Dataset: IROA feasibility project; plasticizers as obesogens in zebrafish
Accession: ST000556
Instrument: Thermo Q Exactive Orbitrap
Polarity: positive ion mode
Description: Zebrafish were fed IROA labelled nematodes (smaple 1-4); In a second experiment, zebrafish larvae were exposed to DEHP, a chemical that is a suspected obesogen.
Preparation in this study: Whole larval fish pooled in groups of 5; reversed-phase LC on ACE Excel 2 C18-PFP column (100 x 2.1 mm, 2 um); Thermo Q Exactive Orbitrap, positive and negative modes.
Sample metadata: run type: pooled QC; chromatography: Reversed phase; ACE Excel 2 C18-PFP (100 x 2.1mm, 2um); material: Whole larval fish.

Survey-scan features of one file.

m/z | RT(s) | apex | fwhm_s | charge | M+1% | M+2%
200.104 | 459 | 2.6e5 | 2 | - | - | -
168.571 | 459 | 2.6e5 | 3 | - | - | -
75.030 | 459 | 2.5e5 | 1 | - | - | -
412.206 | 459 | 1.7e5 | 1 | - | - | -
461.188 | 459 | 1.7e5 | 1 | - | - | -
453.241 | 459 | 1.6e5 | 2 | - | - | -
211.117 | 459 | 1.6e5 | 2 | - | - | -
138.091 | 459 | 1.6e5 | 2 | - | - | -
144.049 | 459 | 1.5e5 | 1 | - | - | -
82.022 | 459 | 1.4e5 | 3 | - | - | -
252.078 | 459 | 1.4e5 | 2 | - | - | -
140.107 | 459 | 1.3e5 | 2 | - | - | -
235.106 | 459 | 1.3e5 | 2 | - | - | -
676.312 | 459 | 6.8e4 | 2 | - | - | -
123.080 | 459 | 3.8e4 | 3 | - | - | -
98.077 | 459 | 3.8e4 | 2 | - | - | -
422.237 | 460 | 3.0e5 | 2 | - | - | -
163.095 | 460 | 2.9e5 | 2 | - | - | -
146.091 | 460 | 2.3e5 | 2 | - | - | -
260.098 | 460 | 2.1e5 | 2 | - | - | -
248.123 | 460 | 2.0e5 | 2 | - | - | -
224.111 | 460 | 1.8e5 | 2 | - | - | -
168.121 | 460 | 1.7e5 | 2 | - | - | -
146.060 | 460 | 1.2e5 | 2 | - | - | -
229.092 | 460 | 1.2e5 | 2 | - | - | -
129.979 | 460 | 6.8e4 | 331 | - | - | -
117.066 | 460 | 4.2e4 | 2 | - | - | -
153.054 | 460 | 2.4e5 | 2 | - | - | -
215.803 | 460 | 1.3e5 | 2 | - | - | -
154.087 | 460 | 1.2e5 | 2 | - | - | -
469.206 | 460 | 1.1e5 | 3 | - | - | -
168.016 | 460 | 1.3e5 | 51 | - | - | -
185.121 | 460 | 8.5e4 | 1 | - | - | -
96.061 | 460 | 4.7e4 | 2 | - | - | -
89.507 | 460 | 2.2e5 | 21 | - | - | -
152.098 | 460 | 1.3e5 | 2 | - | - | -
168.093 | 460 | 7.6e4 | 2 | - | - | -
84.057 | 460 | 4.0e4 | 4 | - | - | -
159.969 | 460 | 6.0e4 | 40 | - | - | -
91.529 | 460 | 3.9e4 | 1 | - | - | -
74.060 | 461 | 2.0e5 | 18 | - | - | -
108.536 | 461 | 1.6e5 | 2 | - | - | -
85.076 | 461 | 9.5e4 | 2 | - | - | -
90.055 | 461 | 7.4e4 | 13 | - | - | -
111.541 | 461 | 3.0e5 | 4 | - | - | -
79.520 | 461 | 9.6e4 | 5 | - | - | -
308.092 | 461 | 8.9e4 | 1 | - | - | -
113.035 | 461 | 8.7e4 | 2 | - | - | -
77.999 | 461 | 6.8e4 | 8 | - | - | -
74.096 | 461 | 6.7e4 | 98 | - | - | -
81.014 | 461 | 4.9e4 | 2 | - | - | -
122.019 | 461 | 7.4e4 | 40 | - | - | -
173.030 | 461 | 6.1e4 | 50 | - | - | -
177.957 | 461 | 5.6e4 | 44 | - | - | -
147.030 | 461 | 4.5e4 | 104 | - | - | -
97.028 | 461 | 4.3e4 | 3 | - | - | -
91.542 | 461 | 4.2e4 | 2 | - | - | -
108.518 | 461 | 8.1e4 | 1 | - | - | -
100.529 | 461 | 6.6e4 | 3 | - | - | -
103.050 | 461 | 6.4e4 | 248 | - | - | -
114.091 | 461 | 5.5e4 | 64 | - | - | -
150.127 | 461 | 4.9e4 | 21 | - | - | -
161.003 | 461 | 4.4e4 | 45 | - | - | -
88.525 | 461 | 3.5e4 | 12 | - | - | -
257.147 | 462 | 6.2e4 | 1 | - | - | -
164.994 | 462 | 4.7e4 | 50 | - | - | -
162.002 | 462 | 4.0e4 | 36 | - | - | -
83.517 | 462 | 3.6e4 | 2 | - | - | -
113.060 | 462 | 3.2e4 | 14 | - | - | -
83.536 | 463 | 6.9e4 | 2 | - | - | -
82.022 | 463 | 1.3e5 | 14 | - | - | -
102.006 | 463 | 5.4e4 | 7 | - | - | -
388.252 | 463 | 2.4e5 | 2 | 1 | 21 | -
264.141 | 463 | 8.5e4 | 2 | 1 | 18 | -
393.207 | 463 | 6.8e4 | 2 | 1 | 14 | -
119.001 | 463 | 5.8e4 | 49 | - | - | -
371.226 | 463 | 5.3e4 | 2 | - | - | -
83.517 | 463 | 5.0e4 | 2 | - | - | -
215.125 | 463 | 8.0e4 | 2 | - | - | -
195.099 | 463 | 3.7e4 | 8 | - | - | -
236.094 | 464 | 4.4e4 | 2 | - | - | -
103.032 | 465 | 6.7e4 | 6 | - | - | -
111.117 | 465 | 3.1e5 | 2 | 1 | 9 | -
83.037 | 466 | 5.7e4 | 2 | - | - | -
223.093 | 466 | 3.8e4 | 9 | - | - | -
125.059 | 466 | 4.9e4 | 15 | - | - | -
90.505 | 466 | 6.5e4 | 6 | - | - | -
90.549 | 467 | 8.2e4 | 5 | - | - | -
243.182 | 468 | 1.0e5 | 4 | 2 | 36 | -
115.076 | 468 | 3.7e4 | 31 | - | - | -
83.517 | 468 | 4.8e4 | 6 | - | - | -
90.550 | 469 | 6.8e4 | 3 | - | - | -
77.999 | 469 | 5.1e4 | 16 | - | - | -
204.138 | 469 | 3.7e4 | 3 | - | - | -
239.125 | 469 | 3.7e4 | 3 | - | - | -
83.037 | 469 | 6.2e4 | 5 | - | - | -
229.051 | 469 | 5.5e4 | 2 | - | - | -
102.007 | 469 | 5.5e4 | 5 | - | - | -
90.507 | 469 | 5.3e4 | 1 | - | - | -
70.514 | 469 | 4.2e4 | 4 | - | - | -
124.037 | 469 | 3.3e4 | 14 | - | - | -
98.984 | 469 | 2.0e5 | 168 | - | - | -
90.503 | 469 | 8.0e4 | 5 | - | - | -
73.532 | 469 | 5.7e4 | 12 | - | - | -
195.968 | 469 | 4.4e4 | 49 | - | - | -
248.094 | 469 | 4.3e4 | 2 | - | - | -
224.127 | 470 | 3.9e4 | 4 | - | - | -
102.062 | 470 | 5.3e4 | 2 | - | - | -
402.231 | 470 | 4.8e4 | 2 | - | - | -
111.522 | 470 | 5.9e4 | 14 | - | - | -
109.022 | 471 | 8.9e4 | 16 | - | - | -
209.066 | 471 | 2.0e5 | 2 | 1 | 8 | 9
265.033 | 471 | 4.2e4 | 2 | - | - | -
158.096 | 472 | 3.0e5 | 4 | 1 | 15 | -
90.506 | 472 | 6.1e4 | 2 | - | - | -
70.514 | 472 | 3.7e4 | 2 | - | - | -
437.236 | 472 | 3.9e4 | 2 | - | - | -
432.280 | 472 | 1.8e5 | 2 | 1 | 22 | -
415.252 | 472 | 4.2e4 | 2 | - | - | -
217.050 | 473 | 3.0e5 | 2 | 1 | 8 | 5
236.130 | 473 | 8.7e4 | 2 | - | - | -
83.536 | 473 | 8.2e4 | 5 | - | - | -
149.063 | 473 | 7.1e4 | 2 | - | - | -
258.113 | 473 | 8.2e4 | 2 | - | - | -
76.039 | 474 | 3.2e4 | 122 | - | - | -
201.124 | 474 | 6.4e4 | 2 | - | - | -
190.993 | 474 | 6.3e4 | 50 | - | - | -
208.133 | 474 | 4.3e4 | 3 | - | - | -
221.170 | 474 | 3.7e4 | 6 | - | - | -
110.009 | 474 | 3.2e4 | 12 | - | - | -
100.029 | 474 | 1.7e5 | 175 | - | - | -
218.984 | 474 | 6.5e4 | 49 | - | - | -
186.019 | 474 | 6.5e4 | 50 | - | - | -
144.992 | 474 | 6.1e4 | 50 | - | - | -
107.033 | 474 | 5.3e4 | 16 | - | - | -
255.943 | 474 | 4.4e4 | 48 | - | - | -
182.066 | 474 | 3.2e4 | 2 | - | - | -
156.042 | 474 | 3.0e5 | 49 | - | - | -
159.557 | 474 | 2.2e5 | 2 | 2 | 17 | -
111.541 | 474 | 1.9e5 | 3 | - | - | -
323.085 | 474 | 8.1e4 | 2 | 1 | 10 | -
177.567 | 474 | 7.4e4 | 2 | - | - | -
138.066 | 474 | 4.9e4 | 2 | - | - | -
183.081 | 474 | 4.1e4 | 2 | - | - | -
148.048 | 474 | 3.8e4 | 2 | - | - | -
99.505 | 474 | 3.7e4 | 4 | - | - | -
197.100 | 474 | 1.7e5 | 2 | - | - | -
108.536 | 474 | 7.2e4 | 2 | - | - | -
157.055 | 474 | 4.7e4 | 2 | - | - | -
139.043 | 474 | 4.0e4 | 2 | - | - | -
200.583 | 474 | 3.2e4 | 2 | - | - | -
101.528 | 475 | 1.7e5 | 10 | - | - | -
99.557 | 475 | 3.8e4 | 7 | - | - | -
99.526 | 475 | 3.4e4 | 3 | - | - | -
189.075 | 475 | 3.4e4 | 2 | - | - | -
108.518 | 475 | 6.2e4 | 3 | - | - | -
73.532 | 475 | 5.4e4 | 2 | - | - | -
195.993 | 475 | 4.8e4 | 137 | - | - | -
79.520 | 475 | 4.8e4 | 35 | - | - | -
83.517 | 475 | 4.2e4 | 1 | - | - | -
88.525 | 475 | 3.4e4 | 7 | - | - | -
195.088 | 475 | 3.4e4 | 3 | - | - | -
83.536 | 476 | 7.3e4 | 1 | - | - | -
83.517 | 476 | 4.9e4 | 3 | - | - | -
152.947 | 477 | 5.7e4 | 49 | - | - | -
83.536 | 477 | 6.7e4 | 2 | - | - | -
247.108 | 477 | 4.2e4 | 2 | - | - | -
73.532 | 478 | 5.7e4 | 2 | - | - | -
82.022 | 478 | 1.4e5 | 10 | - | - | -
90.550 | 478 | 7.9e4 | 6 | - | - | -
70.514 | 478 | 4.0e4 | 5 | - | - | -
83.038 | 478 | 5.4e4 | 2 | - | - | -
337.088 | 479 | 6.6e4 | 3 | 1 | 15 | -
96.526 | 480 | 4.8e4 | 36 | - | - | -
476.305 | 480 | 1.1e5 | 2 | 1 | 27 | -
90.548 | 481 | 8.8e4 | 10 | - | - | -
83.037 | 481 | 7.2e4 | 3 | - | - | -
247.108 | 482 | 1.0e5 | 2 | 1 | 14 | -
114.073 | 482 | 1.7e5 | 81 | - | - | -
83.536 | 482 | 7.5e4 | 7 | - | - | -
144.020 | 483 | 4.2e4 | 11 | - | - | -
229.146 | 483 | 2.4e5 | 2 | 1 | 24 | -
212.119 | 483 | 6.6e4 | 2 | 1 | 20 | -
102.062 | 483 | 4.8e4 | 2 | - | - | -
182.107 | 483 | 9.2e4 | 4 | 2 | 26 | -
99.014 | 483 | 8.7e4 | 19 | - | - | -
82.022 | 484 | 1.4e5 | 2 | - | - | -
83.037 | 484 | 5.9e4 | 4 | - | - | -
70.514 | 484 | 4.1e4 | 5 | - | - | -
83.517 | 484 | 5.7e4 | 6 | - | - | -
90.507 | 485 | 5.7e4 | 9 | - | - | -
123.040 | 485 | 5.2e4 | 204 | - | - | -
70.514 | 487 | 4.1e4 | 2 | - | - | -
89.507 | 487 | 1.8e5 | 8 | - | - | -
109.022 | 487 | 9.5e4 | 12 | - | - | -
520.333 | 487 | 8.6e4 | 2 | 1 | 30 | -
197.078 | 487 | 4.9e4 | 11 | - | - | -
83.037 | 487 | 5.9e4 | 10 | - | - | -
81.014 | 487 | 3.3e4 | 7 | - | - | -
127.111 | 488 | 6.8e4 | 5 | - | - | -
167.105 | 488 | 3.3e4 | 4 | - | - | -
149.023 | 488 | 1.6e5 | 18 | 1 | 9 | -
146.093 | 488 | 7.5e4 | 2 | - | - | -
219.110 | 488 | 3.6e4 | 2 | - | - | -
227.130 | 488 | 1.6e5 | 2 | - | - | -
153.111 | 488 | 1.2e5 | 2 | - | - | -
167.033 | 488 | 4.6e4 | 13 | - | - | -
144.081 | 488 | 3.5e4 | 2 | - | - | -
109.101 | 488 | 5.1e4 | 6 | - | - | -
83.536 | 489 | 8.2e4 | 8 | - | - | -
269.171 | 489 | 4.2e4 | 3 | - | - | -
90.507 | 490 | 5.9e4 | 4 | - | - | -
330.202 | 490 | 7.8e4 | 2 | 1 | 18 | -
73.532 | 490 | 6.5e4 | 11 | - | - | -
77.998 | 490 | 5.0e4 | 7 | - | - | -
82.022 | 491 | 1.6e5 | 7 | - | - | -
83.517 | 491 | 6.1e4 | 5 | - | - | -
90.503 | 491 | 8.8e4 | 6 | - | - | -
279.156 | 492 | 3.6e4 | 5 | - | - | -
130.509 | 492 | 4.9e4 | 49 | - | - | -
229.097 | 492 | 5.0e4 | 2 | - | - | -
102.061 | 493 | 6.7e4 | 5 | - | - | -
169.086 | 493 | 6.6e4 | 8 | - | - | -
77.998 | 493 | 4.6e4 | 5 | - | - | -
199.987 | 493 | 2.9e5 | 233 | - | - | -
90.548 | 493 | 8.8e4 | 19 | - | - | -
83.536 | 493 | 6.7e4 | 2 | - | - | -
73.532 | 493 | 6.1e4 | 2 | - | - | -
131.533 | 493 | 4.3e4 | 2 | - | - | -
82.022 | 493 | 1.6e5 | 2 | - | - | -
564.360 | 493 | 5.0e4 | 2 | 1 | 31 | -
133.032 | 495 | 6.6e4 | 2 | - | - | -
342.085 | 495 | 5.9e4 | 2 | 1 | 15 | -
188.128 | 495 | 4.0e4 | 3 | - | - | -
83.517 | 495 | 5.9e4 | 3 | - | - | -
170.118 | 495 | 3.7e4 | 2 | - | - | -
73.532 | 496 | 6.1e4 | 4 | - | - | -
234.132 | 496 | 8.0e4 | 2 | 1 | 20 | -
70.514 | 496 | 4.3e4 | 11 | - | - | -
116.053 | 496 | 3.2e4 | 5 | - | - | -
242.149 | 496 | 1.8e5 | 2 | - | - | -
83.536 | 496 | 8.2e4 | 3 | - | - | -
97.534 | 496 | 4.8e4 | 35 | - | - | -
82.022 | 497 | 1.5e5 | 3 | - | - | -
83.037 | 497 | 4.5e4 | 1 | - | - | -
292.097 | 497 | 1.2e5 | 2 | 1 | 18 | -
270.116 | 497 | 7.4e4 | 2 | - | - | -
211.094 | 497 | 3.6e4 | 11 | - | - | -
89.507 | 498 | 1.7e5 | 10 | - | - | -
83.517 | 498 | 4.6e4 | 1 | - | - | -
90.504 | 498 | 8.9e4 | 13 | - | - | -
202.144 | 498 | 1.7e5 | 2 | - | - | -
83.037 | 498 | 5.0e4 | 2 | - | - | -
99.014 | 500 | 8.4e4 | 14 | - | - | -
231.153 | 500 | 1.3e5 | 2 | - | - | -
230.150 | 500 | 8.9e4 | 2 | - | - | -
91.524 | 500 | 1.1e5 | 15 | - | - | -
231.123 | 501 | 3.9e4 | 2 | - | - | -
82.022 | 501 | 1.6e5 | 5 | - | - | -
90.550 | 501 | 7.9e4 | 2 | - | - | -
271.115 | 502 | 5.9e4 | 4 | 1 | 8 | -
137.132 | 502 | 1.5e5 | 5 | 1 | 12 | -
222.131 | 502 | 6.1e4 | 2 | - | - | -
130.522 | 502 | 4.0e4 | 37 | - | - | -
73.532 | 502 | 6.8e4 | 11 | - | - | -
83.517 | 502 | 6.5e4 | 12 | - | - | -
77.999 | 503 | 4.9e4 | 15 | - | - | -
127.075 | 503 | 3.6e4 | 69 | - | - | -
235.093 | 503 | 1.0e5 | 8 | 1 | 15 | -
90.507 | 503 | 5.8e4 | 1 | - | - | -
70.514 | 503 | 4.6e4 | 12 | - | - | -
169.122 | 503 | 6.4e4 | 5 | - | - | -
209.115 | 504 | 1.8e5 | 4 | 1 | 12 | -
231.113 | 504 | 1.5e5 | 2 | 1 | 15 | -
151.112 | 504 | 5.8e4 | 4 | - | - | -
242.149 | 504 | 4.1e4 | 2 | - | - | -
90.507 | 504 | 5.4e4 | 2 | - | - | -
335.222 | 504 | 5.2e4 | 2 | 2 | 31 | -
275.102 | 504 | 3.4e4 | 2 | - | - | -
194.117 | 505 | 8.4e4 | 38 | - | - | -
82.022 | 505 | 1.4e5 | 3 | - | - | -
342.086 | 506 | 9.2e4 | 2 | - | - | -
202.519 | 506 | 6.1e4 | 2 | 2 | 19 | -
133.032 | 506 | 6.0e4 | 2 | - | - | -
347.039 | 506 | 3.4e4 | 2 | - | - | -
273.167 | 506 | 1.7e5 | 5 | 1 | 13 | -
251.185 | 506 | 1.2e5 | 5 | - | - | -
102.007 | 506 | 6.9e4 | 5 | - | - | -
289.117 | 506 | 4.4e4 | 2 | - | - | -
168.109 | 507 | 1.0e5 | 2 | 2 | 22 | -
91.024 | 508 | 1.8e5 | 193 | - | - | -
229.141 | 508 | 8.8e4 | 8 | - | - | -
193.973 | 508 | 4.0e4 | 48 | - | - | -
109.101 | 508 | 2.2e5 | 2 | 1 | 8 | -
127.111 | 508 | 9.8e4 | 2 | 1 | 9 | -
207.158 | 508 | 8.5e4 | 7 | 1 | 12 | -
83.037 | 508 | 6.3e4 | 11 | - | - | -
307.110 | 509 | 5.6e4 | 3 | 1 | 21 | -
357.235 | 509 | 5.1e4 | 2 | 2 | 50 | -
126.505 | 510 | 1.8e5 | 2 | - | - | -
313.070 | 511 | 3.2e5 | 3 | - | - | -
125.023 | 511 | 1.4e5 | 3 | - | - | -
385.219 | 511 | 1.3e5 | 2 | 1 | 18 | -
459.255 | 511 | 1.2e5 | 3 | 1 | 23 | -
318.049 | 511 | 1.2e5 | 3 | - | - | -
70.028 | 511 | 6.0e4 | 1 | - | - | -
128.028 | 511 | 5.5e4 | 2 | - | - | -
221.999 | 511 | 4.6e4 | 2 | - | - | -
98.097 | 511 | 4.0e4 | 2 | - | - | -
340.031 | 511 | 4.0e4 | 4 | - | - | -
232.962 | 511 | 3.6e4 | 2 | - | - | -
104.523 | 511 | 3.6e4 | 3 | - | - | -
138.514 | 511 | 3.1e5 | 3 | - | - | -
130.024 | 511 | 1.9e5 | 2 | - | - | -
190.002 | 511 | 1.6e5 | 3 | - | - | -
197.509 | 511 | 1.4e5 | 2 | 2 | 24 | -
272.053 | 511 | 1.2e5 | 2 | - | - | -
107.013 | 511 | 8.6e4 | 2 | - | - | -
231.028 | 511 | 8.4e4 | 3 | - | - | -
201.050 | 511 | 8.0e4 | 2 | - | - | -
114.018 | 511 | 6.0e4 | 2 | - | - | -
217.997 | 511 | 4.7e4 | 3 | - | - | -
156.026 | 511 | 4.4e4 | 2 | - | - | -
305.029 | 511 | 2.9e5 | 2 | - | - | -
505.132 | 511 | 2.7e5 | 2 | 1 | 22 | 4
153.018 | 511 | 2.5e5 | 2 | 2 | 9 | -
489.170 | 511 | 2.4e5 | 2 | 1 | 20 | -
405.081 | 511 | 2.2e5 | 2 | 1 | 11 | -
285.521 | 511 | 2.1e5 | 2 | 2 | 18 | -
257.008 | 511 | 2.0e5 | 3 | 1 | 10 | -
158.526 | 511 | 1.8e5 | 2 | 2 | 11 | -
228.990 | 511 | 1.6e5 | 3 | - | - | -
135.042 | 511 | 1.5e5 | 2 | - | - | -
738.219 | 511 | 1.5e5 | 1 | 1 | 31 | -
141.532 | 511 | 1.4e5 | 3 | - | - | -
254.045 | 511 | 1.2e5 | 3 | 1 | 9 | -
117.500 | 511 | 1.1e5 | 3 | - | - | -
140.009 | 511 | 1.0e5 | 3 | - | - | -
278.060 | 511 | 9.8e4 | 3 | - | - | -
511.152 | 511 | 8.6e4 | 1 | 1 | 27 | -
157.061 | 511 | 6.8e4 | 2 | - | - | -
121.019 | 511 | 6.3e4 | 2 | - | - | -
279.155 | 511 | 6.1e4 | 2 | - | - | -
329.042 | 511 | 6.0e4 | 2 | - | - | -
108.536 | 511 | 5.9e4 | 3 | - | - | -
313.551 | 511 | 5.2e4 | 2 | - | - | -
331.079 | 511 | 5.2e4 | 3 | - | - | -
354.096 | 511 | 5.0e4 | 3 | - | - | -
113.529 | 511 | 4.8e4 | 2 | - | - | -
130.016 | 511 | 4.8e4 | 2 | - | - | -
341.582 | 511 | 4.2e4 | 1 | - | - | -
131.023 | 511 | 3.8e4 | 3 | - | - | -
88.525 | 511 | 3.3e4 | 4 | - | - | -
170.034 | 511 | 1.2e5 | 3 | - | - | -
136.531 | 511 | 1.1e5 | 2 | - | - | -
129.509 | 511 | 7.4e4 | 3 | - | - | -
527.113 | 511 | 6.4e4 | 3 | 1 | 15 | -
276.951 | 511 | 6.4e4 | 3 | - | - | -
314.073 | 511 | 4.5e4 | 3 | - | - | -
189.019 | 511 | 4.1e4 | 2 | - | - | -
233.992 | 511 | 4.1e4 | 2 | - | - | -
298.035 | 511 | 3.9e4 | 2 | - | - | -
172.133 | 511 | 3.3e4 | 13 | - | - | -
108.518 | 511 | 3.2e4 | 5 | - | - | -
108.494 | 511 | 6.7e4 | 2 | - | - | -
135.510 | 511 | 5.6e4 | 2 | - | - | -
125.096 | 511 | 4.3e4 | 19 | - | - | -
93.015 | 511 | 3.5e4 | 2 | - | - | -
90.506 | 512 | 6.3e4 | 4 | - | - | -
143.106 | 512 | 5.4e4 | 6 | - | - | -
83.517 | 512 | 5.6e4 | 3 | - | - | -
99.014 | 513 | 7.4e4 | 4 | - | - | -
82.022 | 513 | 1.5e5 | 4 | - | - | -
83.536 | 513 | 8.0e4 | 28 | - | - | -
363.237 | 513 | 5.4e4 | 2 | 1 | 10 | -
379.247 | 513 | 3.7e4 | 2 | 2 | 46 | -
73.532 | 514 | 6.9e4 | 9 | - | - | -
70.514 | 514 | 3.5e4 | 4 | - | - | -
83.517 | 514 | 6.4e4 | 3 | - | - | -
277.067 | 514 | 3.7e4 | 3 | - | - | -
256.164 | 514 | 5.0e4 | 2 | - | - | -
128.107 | 514 | 3.3e4 | 27 | - | - | -
157.085 | 515 | 2.1e5 | 4 | 1 | 11 | -
148.052 | 515 | 1.6e5 | 3 | - | - | -
136.544 | 515 | 7.3e4 | 3 | - | - | -
175.096 | 515 | 1.0e5 | 3 | 1 | 11 | -
90.549 | 515 | 8.0e4 | 12 | - | - | -
77.998 | 515 | 4.2e4 | 7 | - | - | -
111.080 | 515 | 3.7e4 | 26 | - | - | -
129.091 | 515 | 3.6e4 | 6 | - | - | -
150.014 | 515 | 3.8e4 | 32 | - | - | -
89.507 | 516 | 1.8e5 | 6 | - | - | -
102.007 | 516 | 8.3e4 | 4 | - | - | -
109.022 | 516 | 1.0e5 | 28 | - | - | -
99.014 | 516 | 8.4e4 | 11 | - | - | -
299.092 | 516 | 3.9e4 | 2 | - | - | -
82.022 | 516 | 1.5e5 | 2 | - | - | -
89.507 | 517 | 1.6e5 | 1 | - | - | -
90.503 | 517 | 8.5e4 | 3 | - | - | -
89.507 | 518 | 1.7e5 | 1 | - | - | -
